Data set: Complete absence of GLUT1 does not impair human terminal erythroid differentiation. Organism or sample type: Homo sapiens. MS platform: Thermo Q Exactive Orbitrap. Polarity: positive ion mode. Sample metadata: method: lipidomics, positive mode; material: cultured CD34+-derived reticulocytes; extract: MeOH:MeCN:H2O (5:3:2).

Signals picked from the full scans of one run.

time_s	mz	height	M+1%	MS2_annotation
130	466.3294	1.5e6	-
131	692.4859	2.7e5	35
132	878.6109	4.5e5	50
132	832.5688	2.6e5	45
135	836.6006	4.1e6	50
135	578.3819	1.0e6	-
135	594.4131	8.3e5	34
135	858.5841	4.6e5	46
135	552.4026	3.5e5	-	LPC 20:0, C28H58NO7P [M+H]+
135	760.5484	3.2e5	41
135	363.2530	2.7e5	24
135	876.5953	2.0e5	57
136	444.3796	2.3e6	27
136	228.1959	7.0e5	-	C13H26NO2+
137	790.5586	3.5e6	48
137	608.4286	2.6e5	-	C31H63NO8P+
137	812.5421	2.0e5	48	C42H80NNaO10P+
139	284.2948	1.7e6	20
139	628.1947	4.8e5	54
139	669.2211	4.1e5	-
140	592.4333	2.4e5	-
141	401.3414	1.8e7	30	C27H45O2+
141	367.3360	4.3e6	30
141	788.5432	1.1e6	47
141	385.3465	1.0e6	30
141	310.3104	7.7e5	-
141	459.3945	4.7e5	-
141	381.2976	2.5e5	-
141	519.3435	2.4e5	38
143	622.4440	1.3e6	36	PC 24:0, C32H64NO8P [M+H]+
143	804.5741	5.0e5	46
143	814.5581	3.4e5	50
144	860.5997	4.6e5	53
145	336.3258	5.8e5	-
145	415.3566	2.2e5	-
147	391.2838	3.7e7	26
147	449.3370	9.1e6	29
147	149.0232	7.9e6	9
147	413.2658	4.4e6	26
147	279.1588	3.6e6	17
147	191.0701	3.3e6	13	C11H11O3+
147	209.0807	3.2e6	13
147	429.2399	2.0e6	28
147	478.3888	1.8e6	29
147	167.0337	1.7e6	9
147	436.3417	7.3e5	30
147	770.5320	5.1e5	49
147	251.1276	4.6e5	15	C14H19O4+
147	810.5281	4.3e5	42
147	403.3581	3.9e5	-
147	802.5576	3.8e5	28
147	261.1483	3.3e5	-	C16H21O3+
147	521.4312	2.6e5	-
147	463.3775	2.4e5	-
147	464.3726	2.2e5	-
147	399.3257	2.2e5	-
147	826.5220	2.1e5	-
147	728.5216	1.8e5	46
148	818.5892	1.2e7	48
148	383.3306	4.3e6	29	C27H43O+
148	756.5524	1.1e6	47	PC 34:3, C42H78NO8P [M+H]+
148	840.5721	6.9e5	52
148	606.4491	3.7e5	-	C32H64NO7P [M+H]+
148	876.6421	3.6e5	44
148	758.5319	3.2e5	44
148	842.5888	2.4e5	-
148	885.5477	2.4e5	55
149	371.3154	2.9e6	26	Di(2-ethylhexyl) adipate, C22H42O4 [M+H]+
149	636.4593	1.7e6	37	PC 25:0, C33H66NO8P [M+H]+
149	744.5521	4.3e5	51
149	1007.6550	4.2e5	59
149	368.4249	4.2e5	30
149	259.1902	3.0e5	-
149	429.3689	2.9e5	-
149	760.5473	2.5e5	50
149	388.3419	2.3e5	-
149	830.5953	2.1e5	-
149	966.6287	2.1e5	54
150	816.5737	2.5e6	48
150	991.6607	1.1e6	62
150	950.6340	1.0e6	57
150	742.5371	5.5e5	45
150	796.5466	5.2e5	46
150	702.2125	3.8e5	59
150	754.5370	2.1e5	-
150	312.3258	2.1e5	-
150	717.5536	1.9e5	-
152	774.5627	6.6e6	46
152	647.5117	6.3e5	-	SM 30:1;O2, C35H71N2O6P [M+H]+
152	832.6139	2.9e5	49
152	934.6733	2.1e5	48
153	772.5477	7.3e6	48
153	844.6048	4.8e5	53
153	794.5298	2.5e5	-
153	714.5060	2.0e5	-
154	338.3412	3.4e7	25	C22H44NO+
154	650.4747	5.6e6	38	C34H69NO8P+
154	673.5270	8.4e5	41	C37H73N2O6P [M+H]+
154	396.3944	7.5e5	-
154	758.5678	6.6e5	47	PC 34:2, C42H80NO8P [M+H]+
154	788.5782	5.7e5	44
155	1006.6599	6.3e5	-
155	786.5627	4.2e5	47
155	1047.6864	3.6e5	-
157	798.5630	1.6e6	49	C44H81NO9P+
157	419.3151	1.1e6	28
157	661.5276	4.8e5	-	SM 31:1;O2, C36H73N2O6P [M+H]+
157	477.3685	4.0e5	34
157	808.5114	3.2e5	-	C44H74NO10P [M+H]+
157	822.5627	2.0e5	-
158	784.5839	6.3e5	46
158	824.5779	4.4e5	50	C44H84NNaO9P+
158	738.5056	3.5e5	-
158	782.5683	2.7e5	47
158	719.5690	2.3e5	42
158	369.3516	2.0e5	-
158	838.5577	1.8e5	55
159	934.6386	1.1e7	62
159	975.6651	6.8e6	64
159	802.5939	4.0e6	48	C44H85NO9P+
159	687.5429	2.7e5	43	SM 33:2;O2, C38H75N2O6P [M+H]+
159	599.5026	2.1e5	-
159	756.5165	2.0e5	45
159	764.5208	1.8e5	53
161	784.5110	5.1e5	-
161	366.3728	4.0e5	-
161	834.5267	3.8e5	-
161	433.3309	3.4e5	33
161	748.5259	2.9e5	46
161	752.5211	2.7e5	49	C40H76NNaO8P+
161	491.3841	1.9e5	-
162	675.5428	1.5e7	43	SM 32:1;O2, C37H75N2O6P [M+H]+
162	810.5267	5.1e6	51	PS 38:5, C44H76NO10P [M+H]+
162	800.5785	2.6e6	48
162	625.5183	3.2e5	-
162	858.6320	2.0e5	51
162	860.6466	1.9e5	58
163	842.5801	6.0e5	60
163	722.5106	3.5e5	-
163	828.6091	3.0e5	48
163	740.5205	2.4e5	-
163	601.5181	1.9e5	-
165	701.5585	1.1e7	44	SM 34:2;O2, C39H77N2O6P [M+H]+
165	132.1383	2.5e6	-
165	798.5277	6.6e5	47	C43H77NO10P+
165	723.4871	2.4e5	-
165	1169.7601	2.0e5	-
166	429.3725	2.7e6	-	C29H49O2+
166	383.3305	1.0e6	-
166	778.5371	5.8e5	54
166	826.5942	5.3e5	50
166	862.5581	4.5e5	57
166	728.5217	4.4e5	48	PC 32:3, C40H74NO8P [M+H]+
166	704.5218	4.3e5	40	PC 30:1, C38H74NO8P [M+H]+
167	689.5585	3.9e6	44
167	730.5372	3.5e6	45	C40H77NO8P+
167	754.5371	3.1e6	47
167	836.5424	2.0e6	50	PS 40:6, C46H78NO10P [M+H]+
167	627.5339	1.9e6	44
167	1031.6913	1.7e6	-
167	904.5894	1.1e6	-
167	1267.8330	9.0e5	79
167	1283.8283	8.7e5	80
167	788.5895	7.9e5	-
167	447.3465	5.4e5	30
167	727.5741	4.9e5	-	SM 36:3;O2, C41H79N2O6P [M+H]+
167	887.5630	3.9e5	88
168	812.5425	2.2e7	49
168	834.5242	1.2e6	48
168	788.5426	5.5e5	-
168	505.3997	5.5e5	31
168	826.5579	4.8e5	-
168	737.4995	3.9e5	-
168	736.4899	3.1e5	-
168	1170.7633	1.7e5	-
168	773.6395	1.7e5	-
170	780.5525	8.8e6	50
170	838.5575	2.6e6	54
170	838.6049	1.6e6	49
170	385.3460	1.4e6	-
170	830.5679	1.1e6	56
170	712.4903	6.1e5	-
170	802.5351	2.8e5	-	C44H78NNaO8P+
170	718.5368	2.5e5	-
171	703.5737	5.9e7	44
171	756.5524	1.1e7	47	PC 34:3, C42H78NO8P [M+H]+
171	706.5370	6.5e6	-	PC 30:0, C38H76NO8P [M+H]+
171	462.1459	3.9e6	39
171	445.1194	2.9e6	37
171	814.6051	2.8e6	55
171	744.5525	2.6e6	50	C41H79NO8P+
171	725.5556	2.3e6	-
171	768.5525	2.0e6	-
171	864.5734	3.9e5	-
171	789.5925	3.9e5	-
171	384.3336	3.1e5	-
171	429.0881	2.7e5	-
172	738.5056	2.3e6	48
172	788.5203	1.7e6	50
172	519.3430	2.6e5	-
172	890.5869	2.3e5	-
173	732.5522	3.4e7	44
173	806.5673	2.9e7	51
173	790.6050	8.9e6	-
173	864.6201	8.5e6	53
173	729.5891	7.0e6	47
173	764.5210	4.7e6	49
173	840.5733	3.9e6	54
173	832.5827	2.6e6	55
173	1251.8362	1.9e6	62
173	770.5669	1.4e6	54
173	754.5343	1.2e6	42
173	828.5496	1.1e6	-
173	714.5052	9.7e5	40
173	794.5669	9.7e5	54	C45H81NO8P+
173	1249.8223	8.6e5	92
173	890.6352	8.6e5	58
173	728.5575	6.3e5	-
173	1226.8064	5.4e5	72
173	856.5822	4.9e5	66	C48H84NNaO8P+
173	1208.7951	4.7e5	98
173	786.5040	4.2e5	-
173	369.3510	3.8e5	-
173	688.4911	1.9e5	-
175	782.5670	2.3e8	49
175	840.6199	2.5e7	51
175	804.5490	5.3e6	53
175	1210.8096	2.8e6	89
175	184.0730	2.1e6	-
175	820.5226	1.7e6	45	C42H81KNNaO8P+
175	720.5518	1.1e6	45
175	717.5885	6.3e5	-
175	899.6813	2.3e5	-
175	752.5221	2.1e5	-
176	758.5675	2.3e8	46	PC 34:2, C42H80NO8P [M+H]+
176	808.5822	4.1e7	51
176	816.6199	2.0e7	51
176	796.5237	1.3e6	49
176	858.5981	9.1e5	62
176	831.5693	5.1e5	-
176	722.5113	5.0e5	-
176	754.5723	3.3e5	-
176	846.5361	2.6e5	-
177	740.5209	4.0e7	46
177	842.6339	1.1e7	50
177	746.5677	5.2e6	49
177	866.6349	4.7e6	46
177	834.5983	4.4e6	53	PC 40:6, C48H84NO8P [M+H]+
177	716.5212	3.8e6	40
177	790.5356	2.6e6	48	C45H77NO8P+
177	762.5029	1.2e6	54
177	790.5715	1.1e6	52
177	892.6500	6.9e5	59
177	805.6208	3.7e5	-
177	884.6122	1.7e5	-
179	766.5363	2.9e7	49	C43H77NO8P+
179	734.5679	2.1e7	45
179	766.5721	1.1e7	51
179	796.5823	5.8e6	55	C45H83NO8P+
179	772.5828	5.3e6	46	C43H82NO8P [M+H]+
179	731.6046	2.0e6	38
179	132.1381	1.7e6	-
179	748.5263	1.6e6	41
179	824.6254	1.4e6	-
179	854.6353	7.6e5	-
179	822.5976	5.0e5	55
179	876.6564	4.3e5	-
179	831.6384	3.5e5	-
180	768.5875	3.0e7	50
180	536.1644	2.0e7	-
180	792.5879	1.0e7	50
180	744.5887	4.9e6	47
180	818.6024	3.1e6	56	PC O-40:7, C48H84NO7P [M+H]+
180	826.6409	3.0e6	-
180	792.5511	2.8e6	50
180	742.5727	2.2e6	45
180	860.6137	1.0e6	49
180	850.6412	9.3e5	49
180	807.6356	6.0e5	-
180	802.6404	3.7e5	-
181	760.5832	2.5e8	47
181	794.6033	6.2e7	52	PC O-38:5, C46H84NO7P [M+H]+
181	818.6357	2.1e7	-
181	724.5258	1.1e7	45
181	852.6563	6.3e6	54
181	816.5861	1.5e6	56
181	774.5411	1.5e6	50
181	757.6206	1.1e6	-	SM 38:2;O2, C43H85N2O6P [M+H]+
181	1193.8045	1.0e6	-
181	754.5361	6.6e5	52
181	746.5086	4.5e5	-
181	828.6529	4.2e5	45
182	810.5983	6.1e7	51	PC 38:4, C46H84NO8P [M+H]+
182	786.5986	5.1e7	50
182	1194.8153	5.1e7	81
182	750.5416	1.5e7	48
182	836.6138	7.3e6	50
182	868.6512	7.1e6	51
182	844.6518	5.9e6	-
182	718.5367	3.8e6	44
182	783.6358	1.6e6	54
182	789.6083	1.4e6	16
182	782.6034	1.2e6	-
182	894.6663	7.8e5	-
182	846.6638	7.7e5	-
182	772.5239	6.3e5	34
182	878.6698	5.0e5	44
182	848.5555	4.4e5	-
182	749.5836	2.5e5	-
182	732.5873	2.5e5	-
184	768.5524	2.3e7	48
184	1235.8424	7.2e6	81
184	774.5987	4.7e6	48
184	809.6515	4.1e6	47
184	820.6179	4.1e6	61
184	794.5676	3.3e6	47
184	744.5526	1.7e6	48
184	776.5570	1.6e6	50
184	790.5349	1.3e6	-
184	862.6300	7.1e5	-	PC 42:6, C50H88NO8P [M+H]+
184	832.6491	3.5e5	-
184	808.6205	3.2e5	-
184	826.6041	2.9e5	-
184	758.6033	2.2e5	-
185	746.6046	2.3e7	47
185	804.6569	1.3e6	-
185	449.3368	7.2e5	-
185	800.6135	2.2e5	-
186	796.6191	1.7e7	49
186	772.6200	1.1e7	49
186	822.6348	6.3e6	52	PC O-40:5, C48H88NO7P [M+H]+
186	854.6722	1.1e6	50
186	835.6669	9.7e5	47
186	550.6281	3.6e5	39
186	844.6171	2.9e5	36
186	820.5836	2.9e5	-
186	759.6345	2.3e5	-
186	896.6787	1.8e5	-
187	752.5580	1.1e7	48
187	788.6147	9.9e6	49	C44H87NO8P+
187	778.5731	3.3e6	53
187	838.6296	3.2e6	53
187	785.6521	1.7e6	51	SM 40:2;O2, C45H89N2O6P [M+H]+
187	728.5579	9.0e5	-
187	800.5548	2.7e5	63
189	811.6674	5.6e6	53
189	780.5891	1.8e6	48
189	848.6507	9.7e5	51	PC O-42:6, C50H90NO7P [M+H]+
189	797.5875	6.6e5	-
189	833.6496	5.2e5	52
190	663.4531	1.6e7	46
190	721.5060	1.5e7	50
190	837.6831	1.0e6	-
190	874.6671	1.9e5	-
190	839.6955	1.7e5	-	SM 44:3;O2, C49H95N2O6P [M+H]+
191	824.6475	1.1e6	51	PC O-40:4, C48H90NO7P [M+H]+
191	203.1127	3.9e5	-
191	263.1702	2.4e5	-
191	219.0904	2.0e5	-
191	685.2046	1.9e5	-
191	260.1169	1.7e5	-
193	813.6804	1.8e6	50	SM 42:2;O2, C47H93N2O6P [M+H]+
193	850.6676	6.6e5	56
194	876.6837	3.4e5	-	PC O-44:6, C52H94NO7P [M+H]+
210	381.1673	2.6e5	-
211	399.1779	5.6e5	23
211	441.2248	2.4e5	27
220	796.7386	3.5e5	-	TG 46:0, C49H94O6 [M+NH4]+
221	810.7542	2.4e5	-
223	824.7695	3.5e5	-
224	478.3892	2.7e5	-
232	376.2119	3.7e6	23	Bisphenol A (2,3-dihydroxypropyl) glycidyl ether, C21H26O5 [M+NH4]+
232	358.2013	2.7e6	24	C21H28NO4+
232	197.2013	1.7e6	13	C12H25N2+
232	436.2694	1.5e6	27
232	183.1857	1.5e6	12
232	418.2587	1.0e6	25	C24H36NO5+
232	478.3164	9.6e5	-
232	169.1700	8.6e5	10
232	149.0233	8.4e5	-
232	191.1066	7.7e5	13
232	130.1592	6.2e5	11	C8H20N+
232	466.2590	6.1e5	-	C28H36NO5+
232	419.2428	4.6e5	23
232	141.1386	4.3e5	10
232	135.0805	3.9e5	-	C9H11O+
233	209.1172	2.7e6	-	C12H17O3+
233	484.2695	1.3e6	-	C28H38NO6+
233	256.2634	1.1e6	-	C16H34NO+
233	155.1543	8.2e5	10
233	284.2948	6.8e5	20
233	251.1642	4.1e5	-	C15H23O3+
234	448.2692	1.8e5	30
238	485.2729	4.0e5	-
240	479.3199	2.9e5	-
241	210.1205	3.4e5	-
242	436.2336	2.7e5	28	C23H34NO7+
246	418.2225	3.0e5	-	C23H32NO6+
246	526.3165	2.9e5	37	C31H44NO6+
253	394.2224	4.0e6	23	C21H28O6 [M+NH4]+
